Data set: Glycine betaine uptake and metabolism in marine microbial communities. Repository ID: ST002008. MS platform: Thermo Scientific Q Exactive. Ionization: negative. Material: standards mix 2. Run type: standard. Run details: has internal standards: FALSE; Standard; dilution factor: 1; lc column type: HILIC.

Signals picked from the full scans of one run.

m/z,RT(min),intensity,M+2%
209.9340,8.86,3.7e4,-
227.8957,8.88,7.8e4,-
61.0046,8.88,7.4e4,-
122.9747,8.88,5.6e4,-
269.0800,8.89,9.0e4,-
94.9239,8.91,1.0e6,-
88.0392,8.91,4.2e4,-
250.0488,8.91,3.6e4,-
60.9828,8.92,3.7e5,-
173.0815,8.92,1.2e5,-
93.0083,8.92,1.0e5,-
271.0833,8.92,3.8e4,-
128.8996,8.94,6.7e4,-
127.0753,8.97,1.1e5,-
356.9835,8.97,4.0e4,-
171.0658,8.98,3.2e5,-
148.8629,8.98,7.1e4,-
311.1689,8.98,5.0e4,-
111.0552,8.98,4.7e4,-
407.9897,8.98,3.5e4,-
100.9699,8.98,3.4e4,-
72.9419,9.00,9.7e5,-
60.9667,9.00,6.2e5,-
61.0165,9.00,4.1e5,-
110.9249,9.00,2.3e5,-
462.9898,9.00,1.0e5,-
166.4898,9.00,5.7e4,-
127.9424,9.00,5.3e4,-
105.0182,9.00,5.1e4,-
84.9895,9.00,4.5e4,-
114.9192,9.00,4.3e4,-
157.0118,9.00,3.0e4,-
112.9845,9.01,2.7e5,-
127.0754,9.01,1.1e5,-
216.0987,9.01,8.3e4,-
354.9863,9.01,6.1e4,-
154.0866,9.01,3.5e4,-
377.9785,9.03,2.2e5,-
333.9886,9.03,1.7e5,-
303.9799,9.03,7.6e4,-
108.9187,9.03,5.6e4,-
142.9720,9.04,3.4e5,-
89.9685,9.04,2.2e5,-
119.0339,9.04,1.8e5,-
125.9453,9.04,9.9e4,-
106.9216,9.04,6.6e4,-
464.9865,9.04,6.0e4,-
246.9822,9.04,5.2e4,-
91.9655,9.04,3.5e4,-
187.0970,9.06,3.1e5,-
193.9786,9.06,2.6e5,-
60.8693,9.06,1.8e5,-
157.0511,9.06,1.6e5,-
198.0780,9.06,6.9e4,-
162.0665,9.06,5.3e4,-
144.0558,9.06,4.7e4,-
213.0889,9.06,4.1e4,-
173.0460,9.06,3.8e4,-
138.9971,9.06,3.4e4,-
72.9419,9.07,9.3e5,-
195.9757,9.07,3.7e5,-
140.9749,9.07,3.3e5,-
87.9715,9.07,2.8e5,-
197.9727,9.07,1.8e5,-
123.9483,9.07,1.1e5,-
301.9828,9.07,8.1e4,-
328.4847,9.07,6.1e4,-
199.9699,9.07,5.9e4,-
60.9830,9.09,3.8e5,-
74.9390,9.09,2.0e5,-
144.9691,9.09,1.5e5,-
412.1480,9.09,8.5e4,-
312.9008,9.09,3.5e4,-
159.0668,9.10,1.3e5,-
146.0715,9.10,6.3e4,-
116.0243,9.10,5.0e4,-
112.9220,9.12,1.7e5,-
259.9363,9.12,6.6e4,-
93.0440,9.12,5.1e4,-
200.0931,9.12,3.7e4,-
144.8688,9.13,1.8e5,-
65.0134,9.13,1.5e5,-
144.0657,9.13,1.0e5,-
175.0614,9.13,8.6e4,-
312.0010,9.13,4.9e4,-
132.8669,9.15,8.8e5,-
96.9210,9.15,2.0e5,-
117.0546,9.15,1.6e5,-
114.5469,9.15,1.5e5,-
288.9092,9.15,1.1e5,-
168.1023,9.15,7.6e4,-
96.0080,9.15,6.5e4,-
146.8659,9.16,1.9e5,-
134.8826,9.16,1.7e5,-
288.0497,9.16,1.7e5,-
232.9246,9.16,1.5e5,-
169.0864,9.16,1.0e5,-
124.0757,9.16,7.5e4,-
210.9311,9.18,3.2e5,-
286.9122,9.18,2.4e5,-
188.0923,9.18,1.4e5,-
61.0359,9.18,1.4e5,-
126.9025,9.18,9.5e4,-
172.9572,9.18,8.3e4,-
290.0469,9.18,8.0e4,-
208.9343,9.19,7.8e5,-
211.9762,9.19,9.4e4,-
256.2363,9.19,8.9e4,-
150.8857,9.19,8.3e4,-
155.9103,9.21,3.0e5,-
61.0019,9.21,2.6e5,-
74.9607,9.21,1.3e5,-
287.0776,9.22,6.2e5,-
60.8696,9.22,4.6e5,-
174.8280,9.22,2.6e5,-
157.9075,9.22,2.6e5,-
293.1761,9.22,2.2e5,-
318.0612,9.22,1.6e5,-
132.8992,9.22,1.5e5,-
284.2682,9.22,1.2e5,-
137.8909,9.22,1.0e5,-
152.9950,9.22,1.0e5,-
323.0541,9.22,9.4e4,-
161.0450,9.22,8.6e4,-
193.0502,9.22,5.7e4,-
172.8295,9.24,5.8e5,-
60.9565,9.24,2.4e5,-
92.0492,9.24,9.0e4,-
169.8332,9.25,8.9e5,-
167.8360,9.25,6.0e5,-
168.8355,9.25,5.9e5,-
171.8306,9.25,3.5e5,-
150.0664,9.27,1.5e5,-
83.0127,9.27,1.0e5,-
346.8722,9.28,2.6e5,-
348.8696,9.28,2.2e5,-
213.0729,9.28,1.5e5,-
172.0067,9.28,9.9e4,-
61.0173,9.30,7.3e5,-
60.8696,9.30,5.9e5,-
68.0130,9.30,2.8e5,-
82.0286,9.30,2.2e5,-
88.0028,9.30,1.9e5,-
138.0662,9.30,1.5e5,-
107.0240,9.30,1.4e5,-
102.0549,9.30,1.1e5,-
157.1226,9.31,3.7e5,-
123.9010,9.31,2.9e5,-
105.0447,9.31,1.9e5,-
89.0232,9.31,1.8e5,-
133.0510,9.31,1.7e5,-
147.0667,9.31,1.6e5,-
132.0557,9.33,6.1e5,-
120.0557,9.33,2.7e5,-
118.0400,9.33,2.4e5,-
227.8937,9.33,1.8e5,-
162.0665,9.33,1.3e5,-
107.0352,9.35,8.7e5,-
163.0617,9.35,2.5e5,-
134.0350,9.35,2.4e5,-
157.0510,9.35,2.4e5,-
130.0400,9.35,1.7e5,-
81.0446,9.35,1.7e5,-
123.0553,9.35,1.7e5,-
159.0664,9.35,1.7e5,-
186.0779,9.35,1.7e5,-
114.0185,9.35,1.2e5,-
122.0348,9.35,1.2e5,-
115.0753,9.36,4.6e5,-
121.0285,9.36,3.7e5,-
129.0548,9.38,7.7e4,-
61.0022,9.39,3.5e5,-
61.0359,9.39,2.3e5,-
60.9735,9.39,1.7e5,-
74.0235,9.39,1.3e5,-
318.0614,9.39,1.1e5,-
116.9275,9.42,8.1e5,-
167.0203,9.42,7.6e5,-
565.1771,9.42,1.2e5,-
304.0666,9.44,3.2e5,-
356.1201,9.44,2.4e5,-
205.1594,9.44,1.6e5,-
72.0079,9.44,1.1e5,-
60.9791,9.45,2.0e5,-
227.8919,9.45,1.4e5,-
256.2364,9.45,1.0e5,-
199.1700,9.47,1.4e5,-
182.0314,9.49,2.1e5,-
114.0549,9.50,1.7e5,-
60.8696,9.52,6.9e5,-
87.0188,9.52,1.4e5,-
76.9902,9.52,1.1e5,-
61.0270,9.53,3.2e5,-
78.9176,9.53,2.3e5,-
215.0923,9.53,2.0e5,-
302.0070,9.53,1.6e5,-
164.0346,9.53,1.6e5,-
137.0347,9.53,9.4e4,-
120.0557,9.55,4.5e5,-
130.0401,9.55,3.8e5,-
